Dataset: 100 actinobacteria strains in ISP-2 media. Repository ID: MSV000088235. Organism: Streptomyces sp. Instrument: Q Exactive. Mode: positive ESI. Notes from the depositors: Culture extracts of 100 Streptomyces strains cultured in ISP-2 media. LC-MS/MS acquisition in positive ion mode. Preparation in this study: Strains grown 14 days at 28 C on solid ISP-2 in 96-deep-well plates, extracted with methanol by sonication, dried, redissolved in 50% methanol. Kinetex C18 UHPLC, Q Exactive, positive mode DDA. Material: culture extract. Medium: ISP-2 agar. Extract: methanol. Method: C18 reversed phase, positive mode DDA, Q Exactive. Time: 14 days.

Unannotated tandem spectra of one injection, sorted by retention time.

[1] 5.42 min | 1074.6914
1074.6934 ... 100, 1030.7045 ... 76, 1012.6647 ... 22, 1031.6992 ... 21, 1056.6597 ... 18, 1038.6475 ... 14, 970.6888 ... 12, 994.6559 ... 11, 1029.6654 ... 9, 1013.6725 ... 7,
714.5269 ... 7, 1057.6624 ... 6, 1020.6706 ... 6, 282.2539 ... 6, 296.2693 ... 5, 1011.6589 ... 4, 976.6758 ... 4, 722.4925 ... 3, 1039.6521 ... 3, 656.4810 ... 3,
1055.6417 ... 3, 971.6847 ... 3, 952.6445 ... 3, 678.5050 ... 3, 392.3630 ... 3, 1006.6561 ... 3, 226.2167 ... 3, 758.5140 ... 3, 378.3476 ... 2, 700.4739 ... 2,
708.4797 ... 2, 343.3104 ... 2, 988.6956 ... 2, 1021.6620 ... 2, 916.6557 ... 2, 995.6616 ... 2

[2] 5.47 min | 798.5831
798.5840 ... 100, 766.5575 ... 49, 748.5476 ... 14, 767.5608 ... 10, 303.1591 ... 3, 296.2692 ... 3, 749.5516 ... 2, 265.2270 ... 2, 361.3215 ... 2, 226.2171 ... 2,
392.3632 ... 2, 660.4838 ... 2, 699.4958 ... 2, 322.3105 ... 1

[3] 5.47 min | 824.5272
780.5363 ... 100, 824.5251 ... 73, 781.5387 ... 24, 720.5159 ... 14, 296.2696 ... 11, 265.2277 ... 11, 226.2162 ... 7, 392.3632 ... 7, 361.3212 ... 5, 762.5260 ... 4,
275.1272 ... 4, 343.3111 ... 4, 721.5178 ... 4, 123.0803 ... 4, 159.1167 ... 3, 283.2375 ... 3, 692.4700 ... 3, 322.3098 ... 3, 187.1111 ... 3, 738.5220 ... 3,
393.3649 ... 2, 113.0599 ... 2

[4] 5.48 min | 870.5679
826.5787 ... 100, 870.5683 ... 93, 827.5819 ... 26, 656.4847 ... 23, 766.5577 ... 19, 808.5679 ... 11, 296.2697 ... 11, 265.2274 ... 11, 852.5577 ... 9, 700.4744 ... 9,
392.3636 ... 6, 226.2166 ... 6, 361.3213 ... 6, 834.5468 ... 5, 767.5608 ... 4, 790.5577 ... 4, 596.4635 ... 4, 343.3110 ... 4, 657.4877 ... 4, 322.3105 ... 3,
748.5471 ... 3, 784.5671 ... 3, 853.5609 ... 3, 730.5359 ... 2, 809.5725 ... 2, 303.1589 ... 2

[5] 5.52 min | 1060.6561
1060.6582 ... 100, 1016.6709 ... 62, 1042.6427 ... 31, 998.6525 ... 29, 1017.6666 ... 17, 1015.6759 ... 17, 980.6422 ... 14, 1024.6285 ... 13, 956.6617 ... 11, 999.6549 ... 8,
1043.6385 ... 8, 1041.6511 ... 6, 955.6570 ... 6, 997.6539 ... 5, 981.6420 ... 4, 962.6398 ... 4, 1025.6318 ... 4, 957.6405 ... 4, 282.2533 ... 3, 942.6197 ... 3,
1006.6480 ... 3, 187.1118 ... 3, 1023.6401 ... 3, 214.1225 ... 3, 1007.6293 ... 3, 205.1222 ... 3, 902.6455 ... 3, 938.6350 ... 2, 378.3457 ... 2, 320.3058 ... 2,
159.1165 ... 2, 979.6656 ... 2, 974.6596 ... 2, 808.5070 ... 2, 344.3070 ... 2, 113.8474 ... 2

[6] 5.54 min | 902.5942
858.6048 ... 100, 902.5933 ... 84, 859.6089 ... 26, 798.5833 ... 20, 714.5264 ... 20, 656.4855 ... 14, 296.2696 ... 13, 840.5966 ... 13, 265.2276 ... 12, 392.3629 ... 9,
678.5039 ... 7, 361.3208 ... 7, 226.2166 ... 6, 884.5822 ... 6, 848.5627 ... 5, 799.5891 ... 5, 744.5515 ... 5, 758.5177 ... 5, 866.5746 ... 4, 700.4747 ... 4,
654.5041 ... 4, 849.5638 ... 3, 804.5719 ... 3, 715.5329 ... 3, 343.3116 ... 3, 696.5158 ... 3, 322.3102 ... 3, 722.4952 ... 3, 596.4622 ... 3, 297.2727 ... 3,
107.0856 ... 2, 822.5887 ... 2, 723.4954 ... 2

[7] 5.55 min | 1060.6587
1060.6691 ... 100, 1016.6793 ... 68, 1015.6840 ... 48, 1042.6501 ... 26, 998.6654 ... 24, 997.6742 ... 22, 1017.6841 ... 17, 1041.6656 ... 13, 980.6486 ... 12, 955.6660 ... 10,
1024.6431 ... 10, 320.3073 ... 10, 956.6688 ... 9, 979.6651 ... 8, 999.6611 ... 7, 321.3094 ... 6, 1043.6522 ... 6, 1006.6437 ... 4, 360.3387 ... 3, 282.2542 ... 3,
1025.6447 ... 3, 938.6373 ... 3, 973.6805 ... 3, 981.6573 ... 3, 378.3479 ... 3, 1023.6622 ... 3, 937.6506 ... 2, 962.6169 ... 2, 791.6946 ... 2, 347.1961 ... 2,
833.2148 ... 2, 554.1669 ... 2, 191.7872 ... 2, 302.6883 ... 2

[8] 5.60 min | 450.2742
214.1226 ... 100, 232.1333 ... 74, 196.1121 ... 60, 325.1699 ... 33, 194.0964 ... 11, 215.1261 ... 9, 379.2169 ... 9, 343.1806 ... 7, 233.1369 ... 6, 326.1733 ... 5,
212.1068 ... 5, 397.2275 ... 4, 181.0887 ... 4, 197.1154 ... 4, 144.0807 ... 4, 113.0596 ... 3, 123.0804 ... 3, 160.0758 ... 2

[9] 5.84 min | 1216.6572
1118.6882 ... 100, 1082.6667 ... 40, 1100.6759 ... 36, 1119.6902 ... 23, 560.3542 ... 23, 1136.6997 ... 12, 1083.6686 ... 11, 1064.6493 ... 8, 1101.6736 ... 8, 622.4076 ... 7,
516.3290 ... 7, 288.1916 ... 7, 242.1863 ... 7, 356.2541 ... 5, 776.4837 ... 5, 1137.7009 ... 4, 174.1240 ... 4, 446.2849 ... 3, 244.1651 ... 3, 1022.6385 ... 3,
596.3895 ... 3, 604.3942 ... 3, 1040.6384 ... 3, 578.3791 ... 2, 1096.1333 ... 2

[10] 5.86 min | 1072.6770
1028.6971 ... 100, 1072.6832 ... 98, 1029.7001 ... 26, 1010.6785 ... 23, 996.6745 ... 21, 1054.6516 ... 19, 1040.6616 ... 17, 1022.6528 ... 17, 978.6631 ... 17, 968.6752 ... 12,
1036.6306 ... 10, 997.6769 ... 7, 1027.6876 ... 7, 918.6373 ... 6, 1055.6522 ... 6, 1011.6860 ... 6, 343.3105 ... 6, 992.6634 ... 6, 1041.6692 ... 6, 979.6711 ... 5,
1004.6409 ... 5, 1023.6512 ... 4, 936.6514 ... 4, 960.6475 ... 3, 950.6327 ... 3, 360.3371 ... 3, 1037.6384 ... 3, 969.6681 ... 2, 937.6571 ... 2

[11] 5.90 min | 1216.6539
1118.6888 ... 100, 1100.6782 ... 85, 1082.6677 ... 80, 1064.6583 ... 33, 1119.6927 ... 29, 622.4066 ... 27, 288.1921 ... 25, 242.1864 ... 24, 1101.6801 ... 21, 1136.6970 ... 19,
560.3538 ... 19, 1083.6696 ... 19, 356.2547 ... 18, 516.3286 ... 13, 604.3961 ... 11, 174.1238 ... 11, 596.3911 ... 9, 244.1661 ... 7, 498.3180 ... 7, 1046.6418 ... 7,
578.3792 ... 6, 1137.6951 ... 6, 776.4841 ... 5, 338.2441 ... 5, 542.3417 ... 5, 1022.6273 ... 5, 1065.6575 ... 5, 1040.6394 ... 4, 586.3840 ... 4, 130.0977 ... 4,
524.3314 ... 3, 193.9215 ... 3, 446.2863 ... 3, 584.3545 ... 3, 602.3632 ... 3, 605.3973 ... 3

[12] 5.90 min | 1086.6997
1086.6953 ... 100, 1042.7167 ... 37, 1068.6849 ... 20, 1043.7196 ... 16, 1067.6765 ... 13, 1024.6941 ... 10, 1041.6982 ... 10, 1050.6729 ... 10, 982.6949 ... 7, 819.5364 ... 6,
988.6848 ... 5, 1032.6703 ... 5, 1006.6918 ... 5, 1023.6710 ... 5, 516.3290 ... 4, 928.6567 ... 4, 1069.6914 ... 4, 360.3388 ... 3, 1051.6764 ... 3, 1025.7000 ... 3,
1033.6757 ... 3, 950.6389 ... 3, 312.9652 ... 3, 418.2433 ... 3, 731.1829 ... 3, 534.0300 ... 3, 174.1237 ... 3, 394.2440 ... 2
